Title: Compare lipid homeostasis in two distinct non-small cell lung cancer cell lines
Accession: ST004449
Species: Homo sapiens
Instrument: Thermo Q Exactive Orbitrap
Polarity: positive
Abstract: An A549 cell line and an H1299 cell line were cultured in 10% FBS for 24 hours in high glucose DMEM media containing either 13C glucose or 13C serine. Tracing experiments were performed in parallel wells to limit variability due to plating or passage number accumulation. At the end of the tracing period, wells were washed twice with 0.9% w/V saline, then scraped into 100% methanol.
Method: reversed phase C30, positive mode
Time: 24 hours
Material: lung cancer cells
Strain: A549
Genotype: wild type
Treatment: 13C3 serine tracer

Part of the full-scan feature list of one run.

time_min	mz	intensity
20.78	1007.8619	1.9e5
20.78	531.4073	1.7e5
20.78	777.7191	1.6e5
20.79	372.3185	1.5e5
20.79	349.2368	1.5e5
20.81	630.6183	3.9e5
20.81	723.7082	1.5e5
20.82	1070.3478	3.1e5
20.82	1069.3504	2.8e5
20.83	772.6912	2.2e5
20.83	656.5818	1.7e5
20.83	635.9911	1.6e5
20.85	1294.1637	4.8e5
20.85	726.6577	2.9e5
20.85	1339.2193	2.1e5
20.85	1296.1695	2.1e5
20.85	663.5918	1.7e5
20.85	673.5285	1.5e5
20.86	860.6871	1.7e5
20.86	427.2090	1.6e5
20.88	465.4045	1.5e5
20.88	315.2525	1.4e5
20.89	1295.1640	4.0e5
20.89	1340.2243	3.0e5
20.89	837.6814	3.0e5
20.89	819.7129	2.2e5
20.89	609.5929	1.6e5
20.91	756.7331	2.0e5
20.91	712.7197	1.7e5
20.91	674.5048	1.5e5
20.92	312.2528	1.9e5
20.93	1009.9665	1.5e5
20.95	724.7291	1.9e5
20.95	461.1931	1.5e5
20.96	396.4197	1.5e5
20.98	622.6321	2.5e5
20.98	636.6278	2.5e5
20.99	648.6271	4.4e5
20.99	668.6450	4.4e5
20.99	649.6319	3.8e5
20.99	1008.9639	3.3e5
20.99	690.6285	2.4e5
20.99	620.6245	2.1e5
20.99	962.7349	1.8e5
20.99	726.6110	1.5e5
20.99	971.8938	1.4e5
21.01	676.6606	1.7e5
21.01	870.8375	1.6e5
21.02	606.4678	2.2e5
21.02	773.7290	2.1e5
21.03	776.8211	2.6e5
21.03	739.7471	1.4e5
21.05	618.6181	2.1e5
21.05	1144.3669	2.0e5
21.06	754.7389	2.4e5
21.06	801.7263	1.7e5
21.06	577.9488	1.6e5
21.06	483.2707	1.5e5
21.08	1044.9537	2.3e5
21.08	792.7388	1.4e5
21.09	709.6116	1.9e5
21.09	815.7784	1.9e5
21.09	732.5437	1.7e5
21.09	239.1486	1.5e5
21.11	777.7192	1.7e5
21.11	847.6549	1.7e5
21.11	1667.4744	1.5e5
21.12	663.5320	4.7e5
21.12	516.4768	3.1e5
21.12	577.4470	2.3e5
21.12	712.6429	2.2e5
21.12	722.5270	2.2e5
21.12	920.8833	1.8e5
21.13	341.3045	3.2e5
21.13	646.6304	2.5e5
21.13	1000.8732	2.1e5
21.13	466.3796	2.1e5
21.13	696.6476	1.8e5
21.13	715.6341	1.7e5
21.13	674.5049	1.6e5
21.13	485.2724	1.5e5
21.13	971.8924	1.5e5
21.15	788.7215	1.9e5
21.16	660.6565	1.9e5
21.16	1368.2246	1.8e5
21.16	993.9725	1.5e5
21.18	679.6700	2.7e5
21.18	705.7218	2.4e5
21.18	678.6670	2.2e5
21.18	1054.9825	2.0e5
21.18	461.2894	1.9e5
21.18	1007.8628	1.7e5
21.18	773.6923	1.6e5
21.19	726.6861	2.9e5
21.19	819.7200	1.7e5
21.21	756.7333	1.5e5
21.22	1248.1706	1.5e5
21.25	1015.9150	2.1e5
21.26	815.7351	2.3e5
21.26	555.2505	1.5e5
21.28	1217.3879	1.9e5
21.28	719.6761	1.7e5
21.29	490.3845	1.8e5
21.29	712.7204	1.6e5
21.29	519.9067	1.5e5
21.31	672.6272	3.8e5
21.31	952.8886	3.7e5
21.31	795.7081	2.9e5
21.31	830.7702	2.0e5
21.31	688.6036	1.9e5
21.31	907.8241	1.9e5
21.32	924.8592	3.7e5
21.32	648.6275	3.6e5
21.32	690.6075	3.2e5
21.32	673.6304	3.0e5
21.32	695.6936	2.1e5
21.32	356.2274	1.7e5
21.32	797.7217	1.4e5
21.33	732.6183	2.4e5
21.33	635.4889	2.3e5
21.33	370.3507	1.7e5
21.36	609.5930	1.5e5
21.41	721.5782	2.3e5
21.41	402.3566	1.5e5
21.42	741.5777	1.9e5
21.42	782.4620	1.8e5
21.42	547.2883	1.7e5
21.42	483.2715	1.7e5
21.44	279.1587	2.0e5
21.44	895.8219	1.9e5
21.44	789.7223	1.8e5
21.44	548.9281	1.6e5
21.45	692.6547	3.3e5
21.45	606.4676	2.5e5
21.45	812.7059	1.8e5
21.45	723.7082	1.7e5
21.45	673.5287	1.5e5
21.46	705.6605	2.3e5
21.46	384.2741	2.0e5
21.46	1009.9673	1.9e5
21.48	760.7202	2.9e5
21.48	647.5967	2.6e5
21.48	561.5718	1.5e5
21.49	880.7600	4.2e5
21.49	784.7645	2.9e5
21.49	852.7280	2.6e5
21.49	826.7123	2.3e5
21.49	1000.8736	1.7e5
21.49	312.2530	1.5e5
21.51	1424.3924	3.8e5
21.51	881.6599	1.8e5
21.51	992.9698	1.5e5
21.52	609.5914	1.6e5
21.52	1044.9530	1.4e5
21.54	653.6634	1.8e5
21.56	690.6400	2.4e5
21.56	695.7216	1.7e5
21.56	606.9697	1.6e5
21.56	283.1747	1.5e5
21.56	815.7782	1.4e5
21.56	674.5044	1.4e5
21.58	898.8699	4.4e5
21.58	693.6583	1.6e5
21.59	433.2777	1.8e5
21.59	833.8430	1.8e5
21.59	651.6667	1.8e5
21.59	1269.1446	1.8e5
21.59	386.1958	1.8e5
21.59	773.6914	1.6e5
21.59	371.1008	1.5e5
21.61	1222.1050	4.7e5
21.61	690.6722	1.8e5
21.61	919.8799	1.7e5
21.62	441.2974	1.8e5
21.62	718.6449	1.5e5
21.64	1010.9215	2.4e5
21.64	372.3186	1.6e5
21.64	777.7186	1.6e5
21.68	1057.9680	2.6e5
21.68	696.6476	1.8e5
21.68	430.3888	1.5e5
21.68	399.3467	1.5e5
21.69	909.8366	1.7e5
21.69	293.1743	1.7e5
21.71	830.7693	1.5e5
21.72	1498.4074	2.5e5
21.72	801.7257	1.9e5
21.72	490.3844	1.7e5
21.72	399.1774	1.6e5
21.74	813.7145	1.5e5
21.75	440.3577	1.5e5
21.75	326.3132	1.5e5
21.76	542.3381	1.9e5
21.76	732.5465	1.8e5
21.76	941.8550	1.5e5
21.76	589.6028	1.5e5
21.78	753.7231	2.5e5
21.78	1248.1176	1.8e5
21.79	1007.8625	1.9e5
21.79	770.7491	1.7e5
